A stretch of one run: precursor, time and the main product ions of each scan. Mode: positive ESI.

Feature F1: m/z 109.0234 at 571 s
[87.0051 = 58 / 82.0667 = 49 / 72.9382 = 77 / 71.9415 = 37 / 68.9878 = 63 / 68.0506 = 72 / 67.0553 = 100 / 55.9354 = 45 / 51.9996 = 35]

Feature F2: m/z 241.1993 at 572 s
[241.1989 = 22 / 200.2023 = 5 / 116.0532 = 26 / 115.0579 = 4 / 93.0376 = 100 / 75.0271 = 42]

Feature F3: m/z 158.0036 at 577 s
[148.0192 = 18 / 130.0087 = 15 / 125.0032 = 100 / 120.0245 = 9 / 117.9602 = 4 / 112.1125 = 4 / 106.9928 = 46 / 97.0085 = 70 / 78.9980 = 15 / 55.9354 = 7]

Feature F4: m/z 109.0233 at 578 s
[101.9729 = 48 / 81.0709 = 59 / 72.9381 = 100 / 71.9413 = 53 / 70.9426 = 59 / 68.0505 = 84 / 67.0552 = 86]

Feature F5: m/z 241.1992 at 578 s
[241.1989 = 30 / 200.2011 = 5 / 116.0534 = 23 / 93.0376 = 100 / 75.0271 = 41 / 69.0709 = 6]

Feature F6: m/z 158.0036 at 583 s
[158.0035 = 4 / 148.0192 = 26 / 141.0188 = 5 / 130.0088 = 16 / 125.0033 = 100 / 120.0244 = 8 / 106.9928 = 52 / 97.0085 = 68 / 78.9981 = 15 / 55.9355 = 4]

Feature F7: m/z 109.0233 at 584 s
[90.9487 = 37 / 87.0048 = 55 / 72.9382 = 83 / 70.9426 = 33 / 68.0506 = 100 / 67.0553 = 52]

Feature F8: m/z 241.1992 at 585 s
[241.1990 = 27 / 200.2012 = 5 / 116.0535 = 19 / 93.0376 = 100 / 75.0270 = 36 / 69.0708 = 5]

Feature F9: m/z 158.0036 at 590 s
[148.0193 = 21 / 141.0190 = 5 / 130.0083 = 12 / 125.0032 = 100 / 120.0244 = 9 / 112.1127 = 4 / 106.9929 = 46 / 97.0084 = 58 / 78.9980 = 15 / 55.9354 = 7]

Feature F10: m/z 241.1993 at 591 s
[241.1992 = 27 / 200.2009 = 5 / 116.0533 = 23 / 95.0864 = 5 / 93.0376 = 100 / 83.0861 = 4 / 75.0271 = 41 / 55.0551 = 4]

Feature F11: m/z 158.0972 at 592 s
[158.0971 = 100 / 148.0187 = 17 / 141.0186 = 8 / 130.0085 = 10 / 125.0032 = 80 / 120.0242 = 9 / 106.9927 = 41 / 97.0085 = 52 / 78.9979 = 10 / 55.9354 = 7]

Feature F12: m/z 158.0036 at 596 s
[148.0187 = 17 / 141.0189 = 6 / 130.0082 = 12 / 125.0033 = 100 / 120.0242 = 9 / 112.1124 = 5 / 106.9928 = 43 / 97.0085 = 65 / 78.9981 = 15 / 55.9355 = 7]

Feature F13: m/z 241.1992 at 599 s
[241.1990 = 21 / 200.2021 = 5 / 116.0535 = 22 / 93.0376 = 100 / 75.0271 = 39]

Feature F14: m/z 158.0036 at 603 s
[148.0194 = 20 / 141.0186 = 7 / 130.0085 = 19 / 125.0033 = 100 / 120.0242 = 10 / 117.9605 = 5 / 106.9929 = 47 / 97.0085 = 72 / 78.9980 = 17 / 55.9354 = 10]

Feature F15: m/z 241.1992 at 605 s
[241.1987 = 25 / 213.1676 = 4 / 200.2019 = 5 / 116.0535 = 27 / 115.0587 = 5 / 93.0376 = 100 / 75.0271 = 37 / 67.0553 = 5]

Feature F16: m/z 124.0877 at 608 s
[124.0876 = 100 / 112.0404 = 27 / 105.8748 = 7 / 77.0351 = 7 / 76.9284 = 7 / 73.8796 = 8]

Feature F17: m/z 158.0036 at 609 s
[148.0189 = 15 / 141.0189 = 7 / 130.0086 = 14 / 125.0033 = 100 / 120.0243 = 14 / 106.9928 = 46 / 97.0085 = 60 / 78.9980 = 12 / 55.9354 = 8]

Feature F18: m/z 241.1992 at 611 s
[241.1990 = 24 / 200.2009 = 5 / 116.0534 = 20 / 93.0376 = 100 / 75.0271 = 33]

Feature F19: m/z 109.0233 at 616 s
[90.9487 = 78 / 88.9535 = 41 / 87.0049 = 65 / 72.9382 = 100 / 70.9429 = 37 / 68.0505 = 67 / 67.0553 = 49]

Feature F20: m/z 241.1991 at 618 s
[241.1987 = 22 / 200.2016 = 5 / 116.0535 = 22 / 115.0579 = 5 / 93.0375 = 100 / 75.0271 = 41 / 69.0709 = 5]

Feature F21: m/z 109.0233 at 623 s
[87.0051 = 36 / 72.9381 = 100 / 68.0505 = 49 / 67.0551 = 54]

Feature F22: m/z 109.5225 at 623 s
[89.0438 = 55 / 78.8315 = 56 / 72.9381 = 100 / 70.3575 = 50 / 68.8576 = 91 / 65.3099 = 51 / 58.8208 = 47]

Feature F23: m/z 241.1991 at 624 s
[241.1990 = 27 / 200.2014 = 5 / 116.0534 = 25 / 115.0581 = 5 / 93.0375 = 100 / 75.0270 = 46]

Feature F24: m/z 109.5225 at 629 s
[85.4199 = 24 / 72.9381 = 54 / 67.6596 = 100 / 63.2877 = 24]

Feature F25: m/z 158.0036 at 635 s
[148.0192 = 15 / 141.0189 = 5 / 130.0087 = 13 / 125.0033 = 100 / 120.0241 = 12 / 112.1128 = 5 / 106.9929 = 50 / 97.0085 = 68 / 78.9981 = 16 / 55.9354 = 7]

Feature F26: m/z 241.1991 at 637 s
[241.1990 = 32 / 200.2014 = 23 / 116.0533 = 23 / 115.0580 = 7 / 93.0376 = 100 / 75.0271 = 45 / 62.9909 = 4 / 57.0709 = 6]

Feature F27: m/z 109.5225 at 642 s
[72.9381 = 89 / 68.5986 = 100 / 61.7259 = 51 / 51.4044 = 58 / 51.3419 = 48]

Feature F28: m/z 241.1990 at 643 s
[241.1986 = 29 / 200.2018 = 21 / 116.0533 = 26 / 93.0376 = 100 / 75.0271 = 45 / 57.0710 = 6]

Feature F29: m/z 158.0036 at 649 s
[148.0190 = 21 / 141.0194 = 5 / 130.0092 = 16 / 125.0032 = 100 / 120.0245 = 14 / 117.9601 = 6 / 106.9928 = 43 / 97.0085 = 70 / 78.9979 = 13 / 55.9355 = 12]

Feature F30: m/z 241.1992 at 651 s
[241.1984 = 28 / 200.2014 = 14 / 116.0533 = 21 / 115.0582 = 7 / 93.0376 = 100 / 75.0270 = 38 / 57.0709 = 5]

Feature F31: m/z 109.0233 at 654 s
[90.9487 = 90 / 87.0051 = 60 / 82.0666 = 39 / 72.9383 = 100 / 71.9412 = 42 / 70.9429 = 43 / 69.0818 = 40 / 68.0505 = 97 / 67.0553 = 49 / 55.9355 = 36]

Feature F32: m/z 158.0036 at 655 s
[148.0189 = 16 / 141.0189 = 7 / 130.0087 = 18 / 125.0032 = 100 / 120.0241 = 12 / 117.9604 = 7 / 106.9928 = 56 / 97.0085 = 71 / 78.9980 = 16 / 55.9353 = 9]

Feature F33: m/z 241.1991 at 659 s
[241.1989 = 38 / 200.2016 = 23 / 116.0535 = 22 / 115.0584 = 8 / 93.0376 = 100 / 81.0710 = 4 / 75.0271 = 41 / 57.0711 = 6 / 55.0553 = 5]

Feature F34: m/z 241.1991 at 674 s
[241.1993 = 33 / 200.2017 = 9 / 116.0532 = 24 / 115.0580 = 6 / 93.0375 = 100 / 75.0270 = 39 / 69.0709 = 4 / 55.0553 = 4]

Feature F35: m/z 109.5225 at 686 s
[96.7173 = 82 / 87.0053 = 64 / 82.6875 = 44 / 80.5409 = 46 / 72.9382 = 100 / 71.4070 = 38 / 65.6392 = 44 / 57.8781 = 59]

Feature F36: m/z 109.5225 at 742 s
[76.0155 = 61 / 72.9381 = 100 / 53.0744 = 50]

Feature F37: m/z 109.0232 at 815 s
[87.0052 = 53 / 72.9382 = 100 / 68.0505 = 62]

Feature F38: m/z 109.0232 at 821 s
[87.0049 = 52 / 72.9381 = 100 / 68.0506 = 75]

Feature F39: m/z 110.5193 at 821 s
[108.9591 = 9 / 99.0143 = 6 / 96.0102 = 15 / 90.9486 = 26 / 87.0050 = 100 / 77.9997 = 9 / 72.9381 = 53 / 71.9303 = 4 / 55.9354 = 15]

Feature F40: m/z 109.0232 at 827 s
[72.9381 = 97 / 68.9997 = 75 / 68.0502 = 100 / 59.0382 = 60 / 58.0039 = 71 / 57.9285 = 71]

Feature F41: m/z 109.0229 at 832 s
[104.8895 = 52 / 87.0045 = 92 / 72.9381 = 100 / 70.9429 = 60 / 68.0503 = 68 / 55.9349 = 47 / 54.9006 = 52]

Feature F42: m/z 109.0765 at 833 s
[109.0765 = 100 / 87.0046 = 2 / 72.9379 = 4 / 68.0502 = 6]

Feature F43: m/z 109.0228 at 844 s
[72.9378 = 53 / 68.0502 = 100 / 65.9441 = 25]

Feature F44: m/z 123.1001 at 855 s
[123.1001 = 100 / 83.0609 = 2 / 82.0658 = 1 / 82.0529 = 1 / 81.0704 = 1 / 80.0586 = 1 / 69.0796 = 1]

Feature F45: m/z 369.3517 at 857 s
[369.3518 = 100 / 161.1330 = 20 / 147.1174 = 25 / 109.1016 = 20 / 107.0860 = 17 / 95.0861 = 34 / 83.0863 = 16 / 81.0706 = 31 / 69.0707 = 16 / 67.0551 = 24]

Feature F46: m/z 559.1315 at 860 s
[559.1316 = 100 / 513.1068 = 3 / 417.4294 = 2 / 216.2236 = 3 / 202.2124 = 2 / 94.9983 = 2]

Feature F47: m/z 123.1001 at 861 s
[123.1001 = 100 / 119.9619 = 1 / 83.0610 = 3 / 82.0534 = 7 / 81.0706 = 1]

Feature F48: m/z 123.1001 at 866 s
[123.1002 = 100 / 83.0611 = 2 / 82.0532 = 1]

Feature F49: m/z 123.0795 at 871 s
[91.0712 = 50 / 83.0610 = 63 / 82.0533 = 100]

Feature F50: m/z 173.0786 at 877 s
[173.0787 = 100 / 159.1041 = 5 / 145.0981 = 9 / 132.0809 = 12 / 102.0556 = 5 / 100.1126 = 7 / 90.9770 = 9 / 86.0972 = 9 / 58.0660 = 8 / 56.0503 = 5]

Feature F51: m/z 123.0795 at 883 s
[110.8481 = 57 / 83.0611 = 100 / 72.0005 = 69]

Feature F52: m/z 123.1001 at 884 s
[123.1002 = 100 / 108.0772 = 1 / 83.0611 = 2 / 82.0658 = 1 / 82.0530 = 1 / 80.0582 = 1 / 68.9008 = 1 / 68.8978 = 1 / 61.0062 = 1 / 50.9360 = 1]

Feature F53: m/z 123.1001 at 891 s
[123.1001 = 100 / 116.0860 = 1 / 83.0610 = 3 / 82.0530 = 2 / 74.0569 = 1 / 68.9003 = 1]

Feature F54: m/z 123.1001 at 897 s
[123.1002 = 100 / 107.0688 = 1 / 83.0610 = 2 / 82.0657 = 1 / 82.0532 = 1 / 80.0585 = 1 / 68.8987 = 1]

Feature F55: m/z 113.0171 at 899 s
[83.0611 = 55 / 69.0704 = 37 / 68.9423 = 33 / 58.0659 = 100 / 55.0551 = 33]

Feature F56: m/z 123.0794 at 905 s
[108.0688 = 9 / 83.0610 = 41 / 82.0656 = 13 / 82.0533 = 100]

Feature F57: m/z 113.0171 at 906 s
[83.0610 = 100 / 68.9750 = 29 / 58.0661 = 64]

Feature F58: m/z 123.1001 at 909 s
[123.1003 = 100 / 97.0169 = 1 / 96.9945 = 1 / 83.0610 = 2 / 82.0534 = 2 / 80.0582 = 1 / 67.0550 = 1 / 50.9212 = 1]

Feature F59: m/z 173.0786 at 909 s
[173.0785 = 100 / 145.0968 = 11 / 132.0809 = 12 / 121.8404 = 5 / 118.0655 = 8 / 102.0556 = 6 / 96.0580 = 5 / 90.9775 = 10 / 86.0972 = 11 / 58.0659 = 10]

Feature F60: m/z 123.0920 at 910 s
[123.0921 = 100 / 83.0610 = 14 / 82.0533 = 80 / 80.0583 = 3]

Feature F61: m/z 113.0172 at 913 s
[84.0897 = 68 / 83.0612 = 100 / 76.0398 = 34 / 70.0662 = 49 / 58.0661 = 87]

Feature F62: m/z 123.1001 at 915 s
[123.1003 = 100 / 110.8608 = 2 / 110.0551 = 2 / 83.0611 = 2 / 77.9676 = 2]

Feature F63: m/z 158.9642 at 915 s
[90.9773 = 100 / 72.0815 = 6 / 72.0452 = 7]

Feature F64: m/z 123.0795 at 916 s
[100.9760 = 19 / 83.0609 = 52 / 82.0657 = 31 / 82.0532 = 100]

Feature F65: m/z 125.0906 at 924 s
[125.0908 = 100 / 104.0903 = 5 / 67.4863 = 24 / 58.3380 = 5 / 52.7370 = 5]

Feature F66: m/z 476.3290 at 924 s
[476.3276 = 7 / 459.3037 = 100 / 414.3866 = 6 / 403.2419 = 8 / 347.1776 = 60 / 291.1149 = 44 / 235.0520 = 48 / 95.0497 = 15 / 69.0139 = 6 / 57.0708 = 57]

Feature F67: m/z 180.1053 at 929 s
[180.1052 = 100 / 139.9881 = 9 / 120.0113 = 8 / 116.9723 = 10 / 115.0062 = 2 / 96.9958 = 39 / 78.9855 = 2 / 68.9115 = 2 / 60.0816 = 35 / 57.9356 = 4]

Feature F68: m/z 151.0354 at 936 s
[139.9880 = 7 / 138.9802 = 27 / 133.9748 = 31 / 128.0195 = 12 / 116.9723 = 17 / 115.9645 = 100 / 113.9641 = 11 / 111.0207 = 76 / 97.0101 = 35 / 88.0049 = 69]

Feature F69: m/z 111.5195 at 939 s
[100.0117 = 61 / 97.0104 = 58 / 89.0031 = 45 / 88.0049 = 100 / 75.9364 = 38 / 59.9310 = 40 / 57.9359 = 76 / 55.0551 = 55 / 55.0427 = 34]

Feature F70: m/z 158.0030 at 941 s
[148.0186 = 16 / 130.0080 = 12 / 128.9509 = 7 / 125.0028 = 100 / 120.0242 = 8 / 117.9600 = 8 / 106.9925 = 50 / 97.0082 = 58 / 78.9977 = 22 / 55.9353 = 35]

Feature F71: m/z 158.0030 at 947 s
[148.0185 = 8 / 146.9614 = 7 / 130.0086 = 8 / 128.9510 = 12 / 125.0028 = 100 / 106.9924 = 48 / 97.0082 = 56 / 78.9977 = 20 / 72.9380 = 9 / 55.9353 = 52]

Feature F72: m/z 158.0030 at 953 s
[148.0185 = 9 / 146.9617 = 12 / 135.9455 = 11 / 128.9510 = 17 / 125.0028 = 100 / 106.9924 = 53 / 97.0082 = 63 / 78.9978 = 20 / 72.9379 = 11 / 55.9353 = 72]

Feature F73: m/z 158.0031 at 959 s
[146.9615 = 13 / 135.9456 = 13 / 128.9510 = 24 / 125.0028 = 100 / 106.9924 = 50 / 97.0082 = 63 / 90.9483 = 9 / 78.9978 = 18 / 72.9379 = 17 / 55.9353 = 94]

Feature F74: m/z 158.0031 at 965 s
[146.9614 = 15 / 135.9455 = 13 / 128.9510 = 22 / 125.0029 = 100 / 106.9924 = 48 / 97.0082 = 62 / 90.9484 = 9 / 78.9978 = 17 / 72.9380 = 18 / 55.9353 = 96]

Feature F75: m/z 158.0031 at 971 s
[153.9563 = 10 / 146.9616 = 18 / 135.9455 = 16 / 128.9510 = 29 / 125.0029 = 100 / 106.9924 = 46 / 97.0082 = 60 / 78.9977 = 19 / 72.9379 = 16 / 55.9353 = 91]

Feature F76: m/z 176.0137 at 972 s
[176.0136 = 15 / 158.0029 = 27 / 146.9617 = 26 / 135.9455 = 14 / 128.9511 = 40 / 125.0029 = 100 / 106.9924 = 48 / 97.0082 = 45 / 88.9690 = 12 / 55.9353 = 64]

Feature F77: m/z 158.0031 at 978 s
[153.9561 = 10 / 146.9615 = 15 / 135.9455 = 15 / 128.9512 = 24 / 125.0029 = 83 / 106.9925 = 45 / 97.0082 = 59 / 78.9978 = 16 / 72.9380 = 14 / 55.9353 = 100]

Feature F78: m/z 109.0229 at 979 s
[96.0099 = 17 / 90.9484 = 39 / 88.9530 = 12 / 87.0047 = 100 / 86.0070 = 35 / 77.9997 = 12 / 72.9379 = 84 / 70.9425 = 22 / 67.0549 = 13 / 55.9352 = 27]

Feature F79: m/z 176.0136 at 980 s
[176.0137 = 14 / 158.0030 = 23 / 153.9561 = 12 / 146.9617 = 23 / 135.9456 = 19 / 128.9510 = 42 / 125.0028 = 100 / 106.9924 = 53 / 97.0082 = 47 / 55.9353 = 67]

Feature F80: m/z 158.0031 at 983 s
[153.9562 = 10 / 146.9614 = 18 / 135.9455 = 18 / 128.9510 = 29 / 125.0028 = 99 / 106.9924 = 48 / 97.0082 = 63 / 78.9977 = 15 / 72.9379 = 18 / 55.9353 = 100]

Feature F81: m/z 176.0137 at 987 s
[158.0031 = 27 / 146.9616 = 29 / 135.9456 = 20 / 128.9510 = 43 / 125.0029 = 100 / 106.9925 = 48 / 97.0082 = 51 / 88.9691 = 12 / 78.9977 = 13 / 55.9353 = 65]

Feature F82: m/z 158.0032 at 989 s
[146.9617 = 16 / 135.9456 = 14 / 128.9511 = 24 / 125.0029 = 100 / 111.9690 = 11 / 106.9925 = 49 / 97.0083 = 63 / 78.9978 = 15 / 72.9380 = 14 / 55.9353 = 90]

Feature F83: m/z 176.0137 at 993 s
[176.0138 = 13 / 158.0030 = 24 / 146.9615 = 30 / 135.9456 = 22 / 128.9511 = 43 / 125.0028 = 100 / 106.9925 = 50 / 97.0082 = 52 / 88.9691 = 14 / 55.9353 = 75]

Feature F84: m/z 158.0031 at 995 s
[146.9614 = 16 / 135.9454 = 10 / 128.9510 = 20 / 125.0028 = 100 / 111.9687 = 10 / 106.9924 = 49 / 97.0082 = 60 / 78.9978 = 17 / 72.9379 = 14 / 55.9353 = 75]

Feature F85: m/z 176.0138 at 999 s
[176.0134 = 13 / 158.0030 = 24 / 153.9560 = 14 / 146.9615 = 29 / 135.9455 = 20 / 128.9510 = 45 / 125.0028 = 100 / 106.9924 = 47 / 97.0082 = 41 / 55.9353 = 74]

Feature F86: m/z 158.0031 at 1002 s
[146.9616 = 14 / 135.9454 = 12 / 128.9510 = 21 / 125.0028 = 100 / 111.9688 = 10 / 106.9924 = 49 / 97.0082 = 65 / 78.9977 = 16 / 72.9379 = 13 / 55.9353 = 77]

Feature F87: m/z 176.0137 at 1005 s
[176.0136 = 13 / 158.0030 = 26 / 153.9561 = 12 / 146.9615 = 30 / 135.9455 = 22 / 128.9509 = 39 / 125.0028 = 100 / 106.9924 = 51 / 97.0082 = 45 / 55.9353 = 69]

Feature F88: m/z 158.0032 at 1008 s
[146.9616 = 11 / 135.9455 = 12 / 128.9510 = 20 / 125.0028 = 100 / 111.9688 = 12 / 106.9925 = 48 / 97.0082 = 63 / 78.9978 = 17 / 72.9380 = 11 / 55.9353 = 78]

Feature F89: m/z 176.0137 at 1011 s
[176.0132 = 12 / 158.0029 = 25 / 153.9558 = 13 / 146.9615 = 31 / 135.9455 = 19 / 128.9510 = 39 / 125.0028 = 100 / 106.9924 = 48 / 97.0082 = 47 / 55.9353 = 70]

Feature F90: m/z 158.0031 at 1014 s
[146.9612 = 13 / 135.9455 = 12 / 128.9510 = 19 / 125.0028 = 100 / 111.9688 = 14 / 106.9924 = 47 / 97.0082 = 68 / 78.9977 = 18 / 72.9380 = 16 / 55.9353 = 81]

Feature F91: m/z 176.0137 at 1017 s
[176.0137 = 14 / 158.0030 = 26 / 146.9614 = 31 / 135.9456 = 19 / 128.9510 = 40 / 125.0028 = 100 / 106.9925 = 52 / 97.0082 = 47 / 78.9976 = 15 / 55.9353 = 65]

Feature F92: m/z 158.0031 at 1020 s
[146.9617 = 13 / 135.9454 = 10 / 128.9510 = 19 / 125.0028 = 100 / 111.9688 = 12 / 106.9924 = 50 / 97.0082 = 64 / 78.9977 = 17 / 72.9379 = 12 / 55.9353 = 70]

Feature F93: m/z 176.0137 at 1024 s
[158.0031 = 23 / 153.9563 = 12 / 146.9615 = 25 / 135.9456 = 20 / 128.9511 = 38 / 125.0029 = 100 / 106.9925 = 52 / 97.0082 = 45 / 78.9978 = 13 / 55.9353 = 72]

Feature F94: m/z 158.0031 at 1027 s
[146.9615 = 12 / 135.9454 = 10 / 128.9510 = 18 / 125.0028 = 100 / 111.9688 = 14 / 106.9924 = 52 / 97.0082 = 60 / 78.9977 = 16 / 72.9379 = 9 / 55.9353 = 64]

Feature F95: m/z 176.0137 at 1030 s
[176.0138 = 14 / 158.0029 = 25 / 146.9615 = 29 / 135.9455 = 20 / 128.9510 = 42 / 125.0028 = 100 / 106.9925 = 54 / 97.0082 = 46 / 88.9691 = 13 / 55.9353 = 64]

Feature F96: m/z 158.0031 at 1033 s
[146.9615 = 11 / 128.9510 = 19 / 125.0028 = 100 / 111.9688 = 15 / 106.9925 = 49 / 97.0082 = 64 / 78.9978 = 19 / 72.9379 = 10 / 70.9426 = 9 / 55.9353 = 67]

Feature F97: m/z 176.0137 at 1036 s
[176.0133 = 12 / 158.0028 = 21 / 146.9615 = 24 / 135.9456 = 15 / 128.9510 = 36 / 125.0028 = 100 / 106.9924 = 49 / 97.0081 = 43 / 72.9380 = 10 / 55.9353 = 61]

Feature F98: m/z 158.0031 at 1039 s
[146.9614 = 13 / 128.9511 = 19 / 125.0028 = 100 / 111.9688 = 13 / 106.9924 = 49 / 97.0082 = 68 / 78.9978 = 15 / 72.9379 = 13 / 70.9426 = 12 / 55.9353 = 70]

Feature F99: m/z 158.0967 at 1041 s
[158.0966 = 36 / 146.9616 = 15 / 135.9456 = 14 / 128.9510 = 24 / 125.0029 = 100 / 111.9688 = 15 / 106.9924 = 47 / 97.0082 = 64 / 72.9379 = 14 / 55.9353 = 89]

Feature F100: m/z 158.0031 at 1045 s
[146.9617 = 12 / 128.9511 = 16 / 125.0028 = 100 / 111.9687 = 14 / 106.9924 = 49 / 97.0082 = 62 / 78.9978 = 17 / 72.9380 = 10 / 70.9426 = 11 / 55.9353 = 61]

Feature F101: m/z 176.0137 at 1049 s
[176.0137 = 11 / 158.0031 = 25 / 146.9614 = 25 / 135.9455 = 19 / 128.9511 = 38 / 125.0028 = 100 / 106.9924 = 53 / 97.0082 = 50 / 72.9379 = 11 / 55.9353 = 72]

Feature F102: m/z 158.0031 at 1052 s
[146.9613 = 12 / 128.9510 = 17 / 125.0028 = 100 / 111.9688 = 16 / 106.9924 = 47 / 97.0082 = 69 / 78.9977 = 16 / 72.9379 = 11 / 70.9426 = 11 / 55.9353 = 57]

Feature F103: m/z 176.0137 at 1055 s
[176.0134 = 11 / 158.0030 = 25 / 146.9616 = 25 / 135.9455 = 17 / 128.9510 = 37 / 125.0028 = 100 / 106.9925 = 51 / 97.0082 = 55 / 78.9978 = 12 / 55.9353 = 63]

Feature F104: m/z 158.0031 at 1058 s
[146.9612 = 11 / 128.9510 = 16 / 125.0028 = 100 / 111.9689 = 14 / 106.9924 = 49 / 97.0082 = 67 / 78.9977 = 16 / 72.9380 = 12 / 70.9426 = 10 / 55.9353 = 62]

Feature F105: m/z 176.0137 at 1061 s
[176.0137 = 13 / 158.0030 = 24 / 146.9616 = 27 / 135.9454 = 17 / 128.9510 = 35 / 125.0028 = 100 / 106.9924 = 48 / 97.0082 = 51 / 78.9977 = 13 / 55.9353 = 59]

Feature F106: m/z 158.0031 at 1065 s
[146.9615 = 10 / 135.9454 = 8 / 128.9511 = 15 / 125.0028 = 100 / 111.9688 = 13 / 106.9924 = 48 / 97.0082 = 65 / 78.9977 = 16 / 70.9426 = 8 / 55.9353 = 54]

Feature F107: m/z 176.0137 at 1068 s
[176.0135 = 13 / 158.0032 = 24 / 146.9615 = 23 / 135.9457 = 18 / 128.9510 = 33 / 125.0028 = 100 / 106.9924 = 54 / 97.0082 = 49 / 88.9690 = 12 / 55.9353 = 52]

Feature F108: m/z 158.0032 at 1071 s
[146.9614 = 12 / 128.9509 = 14 / 125.0028 = 100 / 111.9689 = 11 / 106.9924 = 44 / 97.0082 = 65 / 78.9978 = 17 / 72.9379 = 11 / 70.9426 = 8 / 55.9353 = 63]

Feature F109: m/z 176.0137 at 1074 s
[176.0135 = 10 / 158.0029 = 24 / 146.9616 = 21 / 135.9454 = 16 / 128.9510 = 34 / 125.0028 = 100 / 106.9924 = 48 / 97.0082 = 48 / 78.9976 = 11 / 55.9353 = 55]

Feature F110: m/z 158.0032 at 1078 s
[146.9614 = 10 / 135.9458 = 7 / 128.9510 = 14 / 125.0028 = 100 / 111.9688 = 9 / 106.9924 = 46 / 97.0082 = 58 / 78.9977 = 12 / 72.9379 = 9 / 55.9353 = 56]

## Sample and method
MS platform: Q Exactive
This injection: run type: blank
Title: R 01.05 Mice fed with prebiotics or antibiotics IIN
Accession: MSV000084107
